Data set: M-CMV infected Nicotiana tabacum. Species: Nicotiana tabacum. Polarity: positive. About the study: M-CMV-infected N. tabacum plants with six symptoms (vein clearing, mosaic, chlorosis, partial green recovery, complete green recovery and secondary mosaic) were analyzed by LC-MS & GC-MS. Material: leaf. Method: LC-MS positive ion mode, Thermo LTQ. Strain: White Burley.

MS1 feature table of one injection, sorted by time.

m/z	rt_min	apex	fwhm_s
597.5	4.96	1.0e4	7
351.3	4.97	5.7e4	2
713.6	4.97	3.3e4	1
105.1	4.97	2.1e4	6
299.3	4.97	2.0e4	4
401.3	4.97	1.9e4	3
392.3	4.97	1.8e4	12
457.4	4.97	1.5e4	16
434.4	4.97	1.4e4	8
615.5	4.97	1.3e4	15
547.5	4.97	1.2e4	2
762.5	4.97	1.2e4	7
603.2	4.97	1.1e4	3
412.5	4.97	1.1e4	5
645.6	4.97	1.0e4	7
593.5	4.98	3.3e4	3
367.5	4.98	2.5e4	2
453.4	4.98	1.8e4	4
219.3	4.98	1.5e4	5
906.0	4.98	1.3e4	4
584.5	4.98	1.3e4	6
158.2	4.98	5.6e4	2
569.6	4.98	3.1e4	4
887.7	4.98	2.4e4	2
564.3	4.98	2.2e4	4
332.3	4.98	2.1e4	5
857.8	4.98	2.1e4	2
485.5	4.98	2.0e4	8
337.3	4.98	1.9e4	4
386.3	4.98	1.8e4	4
949.6	4.98	1.5e4	3
242.3	4.98	1.2e4	5
542.4	4.98	1.0e4	4
695.8	4.99	1.0e4	3
298.3	5.00	2.1e4	7
565.4	5.00	1.4e4	6
500.4	5.00	1.0e4	4
822.6	5.00	1.0e4	2
996.1	5.01	6.1e4	2
996.8	5.01	4.8e4	2
